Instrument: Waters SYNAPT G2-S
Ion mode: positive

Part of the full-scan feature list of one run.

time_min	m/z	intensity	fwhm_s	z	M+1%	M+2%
0.80	204.101	2.5e3	8	-	-	-
0.80	135.116	2.3e3	6	-	-	-
0.80	294.169	2.1e3	4	-	-	-
0.80	207.137	2.1e3	6	-	-	-
0.80	263.163	2.0e3	8	-	-	-
0.80	238.106	2.0e3	7	-	-	-
0.80	254.174	1.9e3	7	-	-	-
0.80	200.127	1.9e3	5	-	-	-
0.80	280.153	1.7e3	8	-	-	-
0.80	193.085	1.7e3	8	-	-	-
0.80	231.112	1.5e3	10	-	-	-
0.80	253.118	1.4e3	11	-	-	-
0.80	208.133	1.4e3	13	-	-	-
0.80	294.132	1.3e3	9	-	-	-
0.80	275.138	1.3e3	5	-	-	-
0.80	210.148	1.3e3	8	-	-	-
0.80	254.138	1.2e3	7	-	-	-
0.80	180.138	1.2e3	10	-	-	-
0.80	209.116	1.1e3	14	-	-	-
0.80	220.096	1.1e3	13	-	-	-
0.80	228.102	1.1e3	5	-	-	-
0.80	277.142	9.8e2	17	-	-	-
0.80	243.137	8.3e2	12	-	-	-
0.80	258.112	8.2e2	12	-	-	-
0.80	128.070	7.3e2	21	-	-	-
0.81	223.106	2.7e3	10	-	-	-
0.81	370.221	2.5e3	5	-	-	-
0.81	344.242	1.7e3	5	-	-	-
0.81	198.112	1.5e3	10	-	-	-
0.81	194.103	1.5e3	5	-	-	-
0.81	232.132	1.3e3	4	-	-	-
0.81	327.139	1.3e3	5	-	-	-
0.81	251.126	1.0e3	8	-	-	-
0.81	109.076	1.0e3	12	-	-	-
0.81	195.137	9.9e2	12	-	-	-
0.84	396.236	1.7e3	6	-	-	-
0.84	461.105	1.6e3	4	-	-	-
0.84	438.237	1.1e3	4	-	-	-
0.84	258.169	6.3e2	8	-	-	-
0.86	271.096	2.0e3	4	-	-	-
0.86	142.068	1.4e3	8	-	-	-
0.86	263.139	9.9e2	6	-	-	-
0.86	299.054	9.8e2	8	-	-	-
0.88	413.119	1.3e3	9	-	-	-
0.88	111.044	5.6e2	14	-	-	-
0.88	165.054	4.9e2	14	-	-	-
0.89	308.146	2.2e3	10	-	-	-
0.89	148.112	7.3e2	15	-	-	-
0.91	213.123	2.0e3	27	-	-	-
0.91	301.106	1.1e3	6	-	-	-
0.91	156.066	1.0e3	18	-	-	-
0.91	186.112	7.1e2	13	-	-	-
0.91	178.050	7.1e2	16	-	-	-
0.91	171.113	6.5e2	7	-	-	-
0.91	172.076	5.5e2	16	-	-	-
0.93	372.237	2.6e3	9	1	19	-
0.95	142.097	1.1e3	32	-	-	-
0.95	244.028	6.8e2	8	-	-	-
0.96	255.133	1.2e3	20	-	-	-
0.96	200.164	1.0e3	23	-	-	-
0.98	135.055	9.7e2	11	-	-	-
1.00	833.238	2.1e3	15	-	-	-
1.00	114.091	1.3e3	23	-	-	-
1.00	835.236	7.6e2	12	-	-	-
1.00	279.093	6.2e2	7	-	-	-
1.00	224.066	5.5e2	22	-	-	-
1.00	100.075	4.9e2	17	-	-	-
1.01	514.533	2.7e3	15	1	47	-
1.01	328.207	5.8e2	6	-	-	-
1.01	249.119	5.7e2	10	-	-	-
1.01	282.907	5.3e2	9	-	-	-
1.01	243.134	5.3e2	9	-	-	-
1.01	121.076	5.2e2	18	-	-	-
1.01	247.108	5.2e2	25	-	-	-
1.03	267.135	1.1e3	14	-	-	-
1.03	185.091	8.2e2	9	-	-	-
1.03	325.952	6.8e2	17	-	-	-
1.03	281.051	5.9e2	15	-	-	-
1.03	537.164	5.9e2	10	-	-	-
1.03	231.079	5.7e2	13	-	-	-
1.05	458.470	2.5e3	14	1	38	-
1.05	834.238	1.5e3	16	-	-	-
1.05	240.268	1.3e3	23	-	-	-
1.05	178.086	1.1e3	24	-	-	-
1.05	227.106	5.5e2	4	-	-	-
1.05	305.301	5.2e2	13	-	-	-
1.07	686.199	2.3e3	13	1	42	-
1.07	760.218	2.0e3	16	1	49	28
1.07	163.086	1.8e3	14	-	-	-
1.07	268.300	9.9e2	13	-	-	-
1.07	550.625	9.5e2	17	-	-	-
1.07	536.164	9.3e2	13	-	-	-
1.07	182.100	8.7e2	13	-	-	-
1.07	155.101	8.4e2	18	-	-	-
1.07	194.081	8.2e2	15	-	-	-
1.07	240.099	7.8e2	19	-	-	-
1.07	209.092	7.8e2	23	-	-	-
1.07	113.071	7.7e2	26	-	-	-
1.07	208.169	7.1e2	12	-	-	-
1.07	277.119	5.6e2	14	-	-	-
1.08	194.190	2.6e3	27	-	-	-
1.08	136.087	2.2e3	33	-	-	-
1.08	251.102	1.1e3	11	-	-	-
1.08	175.086	8.7e2	26	-	-	-
1.08	241.118	7.9e2	12	-	-	-
1.08	133.076	6.3e2	36	-	-	-
1.08	230.101	6.1e2	11	-	-	-
1.08	216.123	5.2e2	11	-	-	-
1.11	125.047	1.2e3	16	-	-	-
1.11	284.331	1.1e3	13	-	-	-
1.11	300.917	8.8e2	15	-	-	-
1.11	164.117	8.2e2	22	-	-	-
1.11	355.069	5.4e2	18	-	-	-
1.11	168.084	5.2e2	15	-	-	-
1.11	341.926	5.0e2	17	-	-	-
1.13	175.048	2.7e3	9	-	-	-
1.13	112.087	2.2e3	35	-	-	-
1.13	250.093	1.6e3	12	-	-	-
1.13	396.084	8.8e2	6	-	-	-
1.13	349.137	8.6e2	24	-	-	-
1.13	313.132	7.6e2	35	-	-	-
1.13	164.082	7.3e2	12	-	-	-
1.13	487.506	7.3e2	15	-	-	-
1.13	327.177	6.2e2	27	-	-	-
1.13	326.102	4.9e2	25	-	-	-
1.15	175.126	2.5e3	8	-	-	-
1.15	250.045	1.2e3	9	-	-	-
1.15	329.156	1.2e3	29	-	-	-
1.15	252.084	1.1e3	27	-	-	-
1.15	185.080	8.3e2	10	-	-	-
1.15	331.126	8.1e2	13	-	-	-
1.15	325.143	7.3e2	11	-	-	-
1.15	247.136	5.9e2	16	-	-	-
1.15	234.112	5.8e2	19	-	-	-
1.15	325.155	5.0e2	7	-	-	-
1.15	311.124	5.0e2	11	-	-	-
1.15	273.084	4.8e2	14	-	-	-
1.16	253.118	2.1e3	14	-	-	-
1.16	180.088	2.0e3	27	-	-	-
1.16	170.081	1.9e3	29	-	-	-
1.16	294.109	1.7e3	25	-	-	-
1.16	385.089	1.6e3	7	-	-	-
1.16	248.114	1.4e3	27	-	-	-
1.16	319.105	1.1e3	15	-	-	-
1.16	126.066	8.9e2	17	-	-	-
1.16	260.127	7.3e2	11	-	-	-
1.16	252.108	7.0e2	21	-	-	-
1.16	396.068	6.5e2	26	-	-	-
1.16	487.057	6.4e2	13	-	-	-
1.16	193.072	6.1e2	31	-	-	-
1.16	106.065	5.7e2	25	-	-	-
1.16	283.125	5.6e2	12	-	-	-
1.16	231.081	5.2e2	10	-	-	-
1.16	218.079	5.0e2	31	-	-	-
1.18	292.151	2.6e3	27	-	-	-
1.18	281.992	2.6e3	17	1	15	-
1.18	303.132	2.3e3	20	1	20	-
1.18	266.018	2.3e3	12	-	-	-
1.18	308.126	1.7e3	16	1	31	-
1.18	327.141	1.7e3	11	-	-	-
1.18	403.136	1.4e3	24	-	-	-
1.18	369.115	1.3e3	7	-	-	-
1.18	179.081	1.3e3	17	-	-	-
1.18	197.092	1.2e3	13	-	-	-
1.18	237.134	1.1e3	16	-	-	-
1.18	345.130	1.0e3	14	-	-	-
1.18	324.120	1.0e3	14	-	-	-
1.18	413.213	9.1e2	7	-	-	-
1.18	509.047	7.8e2	12	-	-	-
1.18	346.081	7.0e2	20	-	-	-
1.18	221.091	6.1e2	23	-	-	-
1.18	486.117	6.0e2	7	-	-	-
1.18	331.172	5.9e2	17	-	-	-
1.18	231.113	5.4e2	17	-	-	-
1.18	265.118	5.2e2	11	-	-	-
1.18	162.102	5.2e2	20	-	-	-
1.18	483.161	5.1e2	6	-	-	-
1.18	286.108	5.0e2	23	-	-	-
1.20	343.115	1.8e3	7	-	-	-
1.20	146.071	1.7e3	19	-	-	-
1.20	230.079	1.5e3	13	-	-	-
1.20	265.079	1.3e3	8	-	-	-
1.20	387.162	1.3e3	13	-	-	-
1.20	282.119	1.3e3	19	-	-	-
1.20	365.110	1.3e3	21	-	-	-
1.20	429.188	8.0e2	10	-	-	-
1.20	357.151	8.0e2	15	-	-	-
1.20	212.105	7.8e2	10	-	-	-
1.20	323.109	7.7e2	29	-	-	-
1.20	339.083	7.3e2	18	-	-	-
1.20	229.067	6.1e2	8	-	-	-
1.20	493.073	5.5e2	12	-	-	-
1.20	387.140	5.2e2	11	-	-	-
1.20	192.113	5.0e2	28	-	-	-
1.20	246.046	5.0e2	13	-	-	-
1.20	381.113	4.8e2	22	-	-	-
1.21	371.073	2.0e3	22	-	-	-
1.21	345.167	1.5e3	20	-	-	-
1.21	339.104	1.2e3	7	-	-	-
1.21	290.119	1.2e3	24	-	-	-
